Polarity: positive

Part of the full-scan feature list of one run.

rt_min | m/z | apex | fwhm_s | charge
0.04 | 102.091 | 5.4e0 | 2 | -
0.06 | 114.074 | 7.1e0 | 5 | -
0.10 | 101.041 | 2.0e0 | 6 | -
0.13 | 128.954 | 3.8e1 | 7 | -
0.13 | 223.069 | 3.0e0 | 3 | -
0.14 | 100.510 | 5.1e0 | 2 | -
0.14 | 112.962 | 1.0e1 | 4 | -
0.17 | 142.965 | 1.9e1 | 5 | -
0.17 | 163.943 | 1.1e1 | 6 | -
0.18 | 184.993 | 6.1e0 | 6 | -
0.19 | 112.956 | 1.2e1 | 4 | -
0.20 | 107.954 | 7.7e0 | 5 | -
0.20 | 139.021 | 3.0e0 | 4 | -
0.21 | 258.899 | 1.5e1 | 6 | -
0.21 | 101.965 | 6.1e0 | 5 | -
0.21 | 274.871 | 2.0e0 | 4 | -
0.22 | 100.507 | 6.1e0 | 4 | -
0.23 | 135.946 | 1.1e1 | 5 | -
0.23 | 263.865 | 8.1e0 | 3 | -
0.25 | 102.012 | 3.0e0 | 3 | -
0.26 | 100.930 | 2.0e0 | 7 | -
0.28 | 140.998 | 7.1e0 | 4 | -
0.29 | 114.980 | 9.1e0 | 6 | -
0.31 | 143.962 | 2.7e1 | 12 | -
0.32 | 137.955 | 5.3e0 | 3 | -
0.33 | 112.953 | 8.4e0 | 4 | -
0.33 | 116.977 | 4.1e0 | 7 | -
0.33 | 408.808 | 4.1e0 | 3 | -
0.36 | 142.963 | 1.5e1 | 3 | -
0.36 | 453.786 | 8.1e0 | 5 | -
0.37 | 100.507 | 5.1e0 | 2 | -
0.39 | 107.954 | 7.1e0 | 5 | -
0.39 | 101.973 | 4.1e0 | 3 | -
0.39 | 102.087 | 3.0e0 | 4 | -
0.40 | 135.943 | 1.2e1 | 7 | -
0.40 | 154.966 | 7.1e0 | 3 | -
0.40 | 128.029 | 4.1e0 | 6 | -
0.40 | 124.952 | 2.0e0 | 3 | -
0.41 | 143.964 | 2.3e1 | 3 | -
0.41 | 146.936 | 6.3e0 | 7 | -
0.45 | 186.958 | 3.8e1 | 7 | -
0.45 | 241.893 | 1.7e1 | 5 | -
0.45 | 102.084 | 3.0e0 | 5 | -
0.46 | 142.972 | 1.6e1 | 10 | -
0.47 | 128.951 | 3.7e1 | 10 | -
0.47 | 149.956 | 6.1e0 | 3 | -
0.47 | 260.853 | 2.0e0 | 5 | -
0.48 | 163.935 | 8.1e0 | 3 | -
0.48 | 303.891 | 6.1e0 | 4 | -
0.50 | 135.947 | 1.3e1 | 7 | -
0.50 | 171.159 | 4.9e0 | 6 | -
0.51 | 131.926 | 3.0e0 | 6 | -
0.52 | 102.011 | 6.1e0 | 3 | -
0.53 | 105.970 | 3.0e0 | 4 | -
0.53 | 271.895 | 2.0e0 | 4 | -
0.55 | 117.938 | 2.4e1 | 28 | -
0.55 | 258.889 | 1.7e1 | 5 | -
0.56 | 114.972 | 1.1e1 | 7 | -
0.57 | 112.954 | 9.1e0 | 4 | -
0.57 | 139.018 | 3.0e0 | 5 | -
0.58 | 159.966 | 1.4e1 | 5 | -
0.59 | 143.962 | 3.3e1 | 14 | -
0.61 | 241.890 | 2.0e1 | 5 | -
0.61 | 156.965 | 9.1e0 | 4 | -
0.62 | 112.960 | 1.0e1 | 5 | -
0.62 | 140.991 | 1.0e1 | 4 | -
0.63 | 139.960 | 1.6e1 | 6 | -
0.63 | 124.950 | 2.0e0 | 4 | -
0.65 | 114.968 | 1.3e1 | 4 | -
0.66 | 112.115 | 1.0e1 | 3 | -
0.67 | 145.933 | 2.2e1 | 5 | -
0.69 | 133.000 | 3.4e1 | 4 | -
0.70 | 105.006 | 3.1e1 | 4 | -
0.70 | 757.813 | 2.2e1 | 3 | -
0.70 | 759.823 | 1.8e1 | 3 | -
0.70 | 244.945 | 1.6e1 | 3 | -
0.71 | 123.043 | 4.1e1 | 4 | -
0.71 | 784.812 | 3.9e1 | 3 | -
0.71 | 583.893 | 3.3e1 | 3 | -
0.71 | 483.856 | 2.9e1 | 4 | -
0.71 | 1044.775 | 7.1e0 | 3 | -
0.72 | 556.853 | 3.8e1 | 4 | -
0.72 | 215.917 | 3.6e1 | 3 | -
0.72 | 615.862 | 3.2e1 | 3 | -
0.72 | 298.947 | 3.0e1 | 3 | -
0.72 | 585.883 | 2.6e1 | 2 | -
0.72 | 110.681 | 2.4e1 | 3 | -
0.72 | 898.795 | 2.2e1 | 3 | -
0.72 | 680.817 | 2.1e1 | 3 | -
0.72 | 110.320 | 1.9e1 | 3 | -
0.72 | 901.807 | 1.5e1 | 4 | -
0.73 | 130.024 | 2.8e1 | 4 | -
0.73 | 115.988 | 2.7e1 | 3 | -
0.73 | 117.947 | 2.3e1 | 3 | -
0.73 | 267.928 | 1.7e1 | 3 | -
0.73 | 274.952 | 9.1e0 | 3 | -
0.74 | 149.954 | 3.4e1 | 3 | -
0.74 | 113.968 | 2.5e1 | 3 | -
0.88 | 202.953 | 1.4e1 | 3 | -
0.93 | 109.028 | 3.6e1 | 3 | -
0.93 | 115.040 | 2.9e1 | 3 | -
0.93 | 504.226 | 2.7e1 | 4 | -
0.94 | 526.168 | 2.8e1 | 3 | -
0.94 | 204.089 | 2.6e1 | 3 | -
0.95 | 133.061 | 3.6e1 | 5 | -
0.95 | 134.046 | 3.6e1 | 6 | -
0.95 | 152.057 | 3.5e1 | 3 | -
0.95 | 189.040 | 1.9e1 | 4 | -
0.96 | 219.102 | 3.9e1 | 5 | -
0.97 | 776.110 | 4.1e1 | 7 | -
0.98 | 157.013 | 3.9e1 | 4 | -
0.98 | 499.112 | 3.7e1 | 5 | -
0.98 | 463.073 | 2.1e1 | 4 | -
0.99 | 537.080 | 2.4e1 | 4 | -
1.01 | 501.044 | 3.9e1 | 3 | -
1.01 | 210.941 | 2.5e1 | 4 | -
1.01 | 304.155 | 9.1e0 | 4 | -
1.02 | 368.001 | 2.4e1 | 3 | -
1.02 | 397.033 | 2.4e1 | 7 | -
1.04 | 448.159 | 1.9e1 | 3 | -
1.04 | 123.059 | 1.1e1 | 2 | -
1.05 | 219.033 | 9.1e0 | 4 | -
1.06 | 126.972 | 9.1e0 | 4 | -
1.06 | 398.048 | 6.1e0 | 5 | -
1.07 | 264.018 | 2.6e1 | 6 | -
1.08 | 205.958 | 2.7e1 | 6 | -
1.09 | 334.977 | 2.7e1 | 4 | -
1.09 | 158.960 | 9.0e0 | 4 | -
1.10 | 260.978 | 7.1e0 | 3 | -
1.10 | 320.996 | 6.7e0 | 5 | -
1.11 | 130.054 | 3.6e1 | 4 | -
1.11 | 324.968 | 2.5e1 | 4 | -
1.11 | 102.056 | 1.1e1 | 7 | -
1.11 | 116.033 | 7.1e0 | 5 | -
1.11 | 489.196 | 6.1e0 | 3 | -
1.12 | 393.983 | 2.7e1 | 4 | -
1.12 | 229.966 | 1.4e1 | 4 | -
1.12 | 244.988 | 1.3e1 | 4 | -
1.14 | 205.954 | 3.0e1 | 5 | -
1.14 | 361.993 | 1.9e1 | 3 | -
1.14 | 139.042 | 1.2e1 | 5 | -
1.14 | 123.014 | 4.1e0 | 3 | -
1.15 | 189.957 | 7.4e0 | 6 | -
1.15 | 204.082 | 6.1e0 | 3 | -
1.16 | 127.034 | 1.2e1 | 3 | -
1.17 | 189.039 | 1.6e1 | 4 | -
1.18 | 113.962 | 1.6e1 | 6 | -
1.18 | 347.979 | 1.2e1 | 8 | -
1.18 | 134.043 | 1.2e1 | 6 | -
1.18 | 202.949 | 7.1e0 | 4 | -
1.19 | 349.983 | 1.3e1 | 6 | -
1.19 | 125.024 | 1.2e1 | 3 | -
1.19 | 141.016 | 1.2e1 | 6 | -
1.20 | 141.963 | 3.7e1 | 3 | -
1.20 | 141.022 | 9.6e0 | 5 | -
1.20 | 116.041 | 5.1e0 | 5 | -
1.21 | 130.054 | 2.4e1 | 3 | -
1.21 | 115.037 | 1.4e1 | 7 | -
1.21 | 114.975 | 9.1e0 | 5 | -
1.23 | 130.968 | 1.7e1 | 9 | -
1.23 | 495.022 | 1.3e1 | 3 | -
1.24 | 113.026 | 1.7e1 | 7 | -
1.25 | 275.989 | 1.9e1 | 3 | -
1.26 | 141.961 | 3.5e1 | 4 | -
1.27 | 152.059 | 2.9e1 | 5 | -
1.27 | 227.019 | 1.4e1 | 4 | -
1.28 | 247.046 | 2.2e1 | 5 | -
1.28 | 136.059 | 1.5e1 | 4 | -
1.28 | 276.132 | 9.1e0 | 4 | -
1.29 | 314.988 | 1.2e1 | 4 | -
1.30 | 101.025 | 1.8e1 | 5 | -
1.30 | 114.979 | 8.1e0 | 4 | -
1.30 | 171.991 | 7.1e0 | 4 | -
1.30 | 260.963 | 5.5e0 | 4 | -
1.30 | 235.008 | 5.1e0 | 4 | -
1.31 | 219.099 | 3.1e1 | 3 | -
1.31 | 148.065 | 2.3e1 | 5 | -
1.31 | 115.041 | 2.2e1 | 4 | -
1.31 | 130.088 | 2.0e1 | 3 | -
1.31 | 143.037 | 1.8e1 | 7 | -
1.31 | 127.036 | 9.1e0 | 5 | -
1.31 | 102.061 | 7.1e0 | 4 | -
1.32 | 277.982 | 8.1e0 | 6 | -
1.33 | 124.041 | 3.0e1 | 3 | -
1.33 | 186.955 | 9.1e0 | 5 | -
1.34 | 423.986 | 6.1e0 | 3 | -
1.34 | 147.074 | 1.3e1 | 5 | -
1.34 | 141.016 | 9.1e0 | 5 | -
1.35 | 158.965 | 3.0e1 | 14 | -
1.36 | 104.110 | 2.6e1 | 5 | -
1.36 | 259.970 | 1.5e1 | 4 | -
1.36 | 145.964 | 1.1e1 | 5 | -
1.37 | 483.019 | 3.0e0 | 4 | -
1.38 | 130.053 | 2.0e1 | 3 | -
1.38 | 365.110 | 1.1e1 | 5 | -
1.38 | 139.960 | 7.1e0 | 3 | -
1.39 | 117.935 | 6.1e0 | 11 | -
1.39 | 271.964 | 6.1e0 | 6 | -
1.39 | 274.951 | 4.7e0 | 4 | -
1.40 | 143.956 | 2.1e1 | 6 | -
1.40 | 246.984 | 2.0e1 | 4 | -
1.40 | 302.974 | 1.0e1 | 3 | -
1.40 | 145.014 | 8.9e0 | 6 | -
1.41 | 104.054 | 3.2e1 | 6 | -
1.41 | 451.976 | 2.3e1 | 5 | -
1.41 | 123.056 | 1.1e1 | 6 | -
1.41 | 182.969 | 6.9e0 | 5 | -
1.42 | 269.970 | 2.1e1 | 6 | -
1.42 | 186.961 | 1.3e1 | 2 | -
1.42 | 154.969 | 8.1e0 | 3 | -
1.42 | 390.004 | 5.1e0 | 6 | -
1.43 | 102.057 | 1.0e1 | 3 | -
1.43 | 361.963 | 9.1e0 | 7 | -
1.44 | 175.024 | 2.1e1 | 4 | -
1.44 | 128.953 | 1.9e1 | 3 | -
1.44 | 113.969 | 1.5e1 | 3 | -
1.44 | 281.059 | 7.3e0 | 5 | -
1.45 | 447.970 | 1.3e1 | 6 | -
1.45 | 212.948 | 7.9e0 | 4 | -
1.45 | 588.088 | 7.1e0 | 5 | -
1.45 | 369.959 | 7.1e0 | 5 | -
1.46 | 257.946 | 9.1e0 | 5 | -
1.46 | 102.062 | 6.1e0 | 5 | -
1.46 | 332.119 | 3.0e0 | 4 | -
1.47 | 588.061 | 7.6e0 | 4 | -
1.47 | 258.951 | 6.1e0 | 5 | -
1.48 | 462.982 | 3.6e1 | 3 | -
1.48 | 187.026 | 1.6e1 | 5 | -
1.48 | 448.965 | 9.1e0 | 4 | -
1.48 | 500.881 | 5.1e0 | 5 | -
1.49 | 141.017 | 3.3e1 | 6 | -
1.49 | 125.023 | 2.9e1 | 8 | -
1.49 | 147.029 | 2.9e1 | 5 | -
1.50 | 409.016 | 3.7e1 | 2 | -
1.50 | 544.115 | 5.3e0 | 4 | -
1.50 | 171.024 | 5.1e0 | 8 | -
1.51 | 125.026 | 3.5e1 | 4 | -
1.51 | 247.128 | 2.0e1 | 4 | -
1.51 | 333.961 | 4.1e0 | 4 | -
1.52 | 874.943 | 2.0e1 | 6 | -
1.52 | 337.089 | 1.3e1 | 5 | -
1.53 | 201.959 | 3.2e1 | 9 | -
1.53 | 155.982 | 4.1e0 | 4 | -
1.54 | 682.917 | 3.0e1 | 4 | -
1.54 | 189.127 | 1.6e1 | 6 | -
1.54 | 210.062 | 1.4e1 | 6 | -
1.54 | 140.004 | 1.4e1 | 5 | -
1.55 | 175.023 | 3.3e1 | 5 | -
1.55 | 683.931 | 2.5e1 | 3 | -
1.55 | 338.094 | 7.0e0 | 4 | -
1.55 | 366.997 | 6.1e0 | 4 | -
1.55 | 115.962 | 5.1e0 | 4 | -
1.56 | 130.024 | 1.7e1 | 3 | -
1.57 | 292.139 | 3.0e0 | 4 | -
1.59 | 186.951 | 8.8e0 | 4 | -
1.60 | 140.989 | 5.1e0 | 4 | -
1.61 | 229.155 | 2.9e1 | 3 | -
1.61 | 143.962 | 2.2e1 | 5 | -
1.61 | 154.964 | 4.1e0 | 5 | -
1.61 | 302.901 | 3.1e0 | 4 | -
1.62 | 169.012 | 1.8e1 | 5 | -
1.62 | 338.189 | 1.2e1 | 3 | -
1.62 | 118.943 | 5.1e0 | 5 | -
1.62 | 337.596 | 2.5e1 | 3 | -
1.62 | 104.114 | 1.1e1 | 6 | -
1.64 | 128.957 | 2.3e1 | 12 | -
1.64 | 188.089 | 7.1e0 | 5 | -
1.64 | 107.948 | 3.0e0 | 5 | -
1.65 | 113.037 | 4.1e0 | 4 | -
1.67 | 114.970 | 1.4e1 | 10 | -
1.67 | 215.945 | 1.2e1 | 4 | -
1.67 | 397.007 | 4.1e0 | 5 | -
1.67 | 142.959 | 8.1e0 | 4 | -
1.68 | 111.982 | 3.0e0 | 4 | -
1.69 | 256.969 | 2.0e1 | 4 | -
1.69 | 143.034 | 9.3e0 | 4 | -
1.69 | 305.975 | 7.1e0 | 4 | -
1.69 | 173.967 | 3.0e0 | 3 | -
1.70 | 338.096 | 2.5e1 | 5 | -
1.70 | 143.957 | 2.4e1 | 7 | -
1.70 | 229.966 | 1.5e1 | 4 | -
1.70 | 129.015 | 1.4e1 | 3 | -
1.70 | 568.154 | 8.1e0 | 6 | -
1.70 | 101.019 | 5.6e0 | 3 | -
1.70 | 157.965 | 4.1e0 | 4 | -
1.70 | 162.072 | 2.0e0 | 5 | -
1.71 | 144.065 | 5.1e0 | 6 | -
1.71 | 120.067 | 4.1e0 | 5 | -
1.73 | 145.935 | 1.4e1 | 3 | -
1.73 | 111.013 | 1.0e1 | 6 | -
1.73 | 484.118 | 8.4e0 | 5 | -
1.73 | 140.960 | 5.1e0 | 4 | -
1.73 | 273.997 | 5.1e0 | 3 | -
1.73 | 130.968 | 3.0e1 | 5 | -
1.74 | 170.078 | 1.9e1 | 4 | -
1.74 | 101.027 | 9.9e0 | 3 | -
1.74 | 246.148 | 9.1e0 | 4 | -
1.74 | 184.997 | 6.1e0 | 4 | -
1.75 | 158.015 | 3.0e0 | 5 | -
1.76 | 236.955 | 3.0e0 | 4 | -
1.77 | 161.056 | 7.1e0 | 4 | -
1.77 | 115.043 | 5.1e0 | 4 | -
1.78 | 143.039 | 1.0e1 | 4 | -
1.78 | 161.046 | 7.1e0 | 5 | -
1.78 | 121.066 | 3.3e1 | 5 | -
1.78 | 201.969 | 1.1e1 | 5 | -
1.79 | 159.963 | 7.1e0 | 11 | -
1.79 | 102.011 | 4.1e0 | 4 | -
1.80 | 613.151 | 3.4e1 | 4 | -
1.80 | 313.570 | 1.8e1 | 3 | -
1.82 | 245.075 | 2.7e1 | 4 | -
1.83 | 229.154 | 4.1e1 | 5 | -
1.83 | 129.019 | 1.2e1 | 3 | -
1.84 | 205.034 | 3.3e1 | 8 | -
1.84 | 113.963 | 2.9e1 | 9 | -
1.84 | 229.159 | 3.9e1 | 5 | -
1.84 | 128.952 | 2.8e1 | 12 | -
1.84 | 241.157 | 2.6e1 | 3 | -
1.87 | 298.564 | 2.4e1 | 3 | -
1.87 | 145.975 | 8.1e0 | 3 | -
1.88 | 409.087 | 1.7e1 | 6 | -
1.88 | 361.000 | 1.3e1 | 4 | -
1.89 | 290.982 | 4.1e1 | 4 | -
1.89 | 157.051 | 9.1e0 | 4 | -
1.90 | 159.033 | 1.5e1 | 4 | -
1.90 | 131.034 | 7.1e0 | 5 | -
1.90 | 143.117 | 6.1e0 | 4 | -
1.91 | 142.049 | 2.6e1 | 4 | -
1.91 | 188.060 | 2.5e1 | 4 | -
1.92 | 189.126 | 2.9e1 | 3 | -
1.92 | 201.963 | 8.1e0 | 5 | -
1.93 | 130.965 | 3.7e1 | 9 | -
1.93 | 163.943 | 3.0e0 | 4 | -
1.94 | 141.960 | 3.8e1 | 4 | -
1.94 | 320.991 | 6.1e0 | 3 | -
1.97 | 260.166 | 3.8e1 | 4 | -
1.97 | 339.025 | 3.0e0 | 4 | -
1.98 | 247.131 | 2.9e1 | 3 | -
2.00 | 128.954 | 3.9e1 | 15 | -
2.00 | 219.132 | 3.3e1 | 2 | -
2.03 | 391.296 | 5.1e0 | 4 | -
2.04 | 116.072 | 1.9e1 | 7 | -
2.04 | 322.083 | 1.0e1 | 5 | -
2.04 | 153.061 | 1.0e1 | 3 | -
2.05 | 134.105 | 8.1e0 | 4 | -
2.05 | 154.996 | 5.2e0 | 5 | -
2.05 | 124.955 | 2.0e0 | 9 | -
2.05 | 427.114 | 3.0e0 | 4 | -
2.08 | 111.980 | 9.9e0 | 5 | -
2.08 | 208.042 | 6.1e0 | 3 | -
2.08 | 126.959 | 5.1e0 | 5 | -
2.08 | 171.156 | 4.9e0 | 4 | -
2.08 | 325.113 | 3.0e0 | 4 | -
2.09 | 111.021 | 1.3e1 | 6 | -
2.09 | 136.070 | 1.1e1 | 5 | -
2.11 | 335.165 | 8.1e0 | 4 | -
2.11 | 433.185 | 6.1e0 | 3 | -
2.13 | 210.923 | 5.1e0 | 5 | -
2.13 | 127.041 | 5.1e0 | 9 | -
2.13 | 291.083 | 4.1e0 | 5 | -
2.14 | 288.209 | 7.1e0 | 4 | -
2.14 | 307.578 | 3.4e0 | 5 | -
2.15 | 143.959 | 1.8e1 | 7 | -
2.15 | 100.510 | 7.0e0 | 6 | -
2.16 | 184.992 | 9.1e0 | 2 | -
2.16 | 478.111 | 3.0e1 | 4 | -
2.16 | 129.101 | 7.1e0 | 3 | -
2.16 | 459.756 | 2.0e0 | 4 | -
2.18 | 114.973 | 1.5e1 | 5 | -
2.19 | 186.961 | 3.0e1 | 7 | -
2.19 | 159.955 | 6.1e0 | 5 | -
2.21 | 481.110 | 3.1e1 | 3 | -
2.21 | 102.095 | 3.0e0 | 5 | -
2.21 | 637.111 | 2.0e0 | 4 | -
2.22 | 166.086 | 8.1e0 | 4 | -
2.22 | 154.963 | 7.1e0 | 4 | -
2.22 | 425.129 | 7.1e0 | 4 | -
2.23 | 269.116 | 2.3e1 | 4 | -
2.24 | 130.050 | 9.1e0 | 3 | -
2.24 | 208.945 | 6.1e0 | 4 | -
2.24 | 317.215 | 5.9e0 | 4 | -
2.25 | 361.195 | 1.1e1 | 3 | -
2.25 | 431.222 | 3.0e0 | 3 | -
2.26 | 117.931 | 1.0e1 | 3 | -
2.26 | 148.064 | 3.0e0 | 3 | -
2.26 | 107.951 | 2.0e0 | 5 | -
2.27 | 429.234 | 1.5e1 | 4 | -
2.27 | 322.083 | 1.0e1 | 9 | -
2.27 | 446.202 | 3.0e0 | 2 | -
2.27 | 491.216 | 1.4e1 | 4 | -
2.27 | 152.068 | 7.1e0 | 4 | -
2.28 | 297.983 | 9.3e0 | 3 | -
2.29 | 102.021 | 5.8e0 | 3 | -
2.30 | 347.192 | 1.0e1 | 4 | -
2.30 | 155.013 | 6.6e0 | 3 | -
2.30 | 165.060 | 5.1e0 | 3 | -
2.30 | 658.265 | 3.0e0 | 4 | -
2.31 | 109.028 | 1.2e1 | 2 | -
2.31 | 540.129 | 1.0e1 | 5 | -
2.31 | 110.021 | 7.4e0 | 3 | -
